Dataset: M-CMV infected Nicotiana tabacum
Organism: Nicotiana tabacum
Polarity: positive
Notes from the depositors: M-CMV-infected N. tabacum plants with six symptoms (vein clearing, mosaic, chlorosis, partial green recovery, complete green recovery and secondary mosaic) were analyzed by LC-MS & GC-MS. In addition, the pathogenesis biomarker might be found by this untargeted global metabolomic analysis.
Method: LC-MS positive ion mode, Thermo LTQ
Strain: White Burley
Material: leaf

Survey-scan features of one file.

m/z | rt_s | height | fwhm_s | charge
290.9 | 41 | 1.4e5 | 2 | -
356.2 | 41 | 9.1e4 | 2 | -
205.1 | 41 | 7.1e5 | 4 | 1
170.0 | 41 | 5.4e5 | 3 | -
357.1 | 41 | 2.2e5 | 3 | 1
202.0 | 41 | 2.2e5 | 3 | 1
350.0 | 41 | 1.7e5 | 2 | 1
332.2 | 41 | 1.1e5 | 2 | -
375.0 | 41 | 8.1e4 | 3 | -
176.2 | 42 | 1.3e5 | 2 | -
194.8 | 42 | 1.2e5 | 3 | -
180.2 | 42 | 8.1e4 | 4 | -
198.0 | 42 | 1.1e6 | 3 | 1
163.0 | 42 | 6.7e5 | 3 | 1
169.1 | 42 | 3.4e5 | 2 | -
325.1 | 42 | 2.4e5 | 2 | 1
309.2 | 42 | 2.3e5 | 2 | -
145.0 | 42 | 2.0e5 | 3 | 1
114.0 | 42 | 1.6e5 | 1 | -
204.2 | 42 | 1.5e5 | 4 | -
177.1 | 42 | 9.7e4 | 3 | 1
118.1 | 43 | 6.9e5 | 2 | 1
137.0 | 43 | 6.0e5 | 3 | -
310.2 | 43 | 9.7e4 | 2 | 1
168.1 | 43 | 8.4e4 | 5 | -
154.1 | 43 | 2.3e5 | 3 | -
138.0 | 43 | 1.8e5 | 2 | 1
179.2 | 43 | 9.3e4 | 2 | -
93.0 | 44 | 1.7e5 | 4 | -
374.3 | 44 | 1.7e5 | 2 | -
160.1 | 44 | 1.4e5 | 2 | -
191.1 | 44 | 1.4e5 | 2 | 1
116.0 | 45 | 2.5e6 | 2 | 1
193.0 | 45 | 5.6e5 | 4 | 1
434.1 | 45 | 5.5e5 | 2 | 1
86.0 | 45 | 2.6e5 | 1 | 1
417.0 | 45 | 1.9e5 | 2 | 1
231.0 | 45 | 1.8e5 | 2 | 1
272.1 | 46 | 3.3e5 | 2 | 1
98.0 | 46 | 2.5e5 | 2 | 1
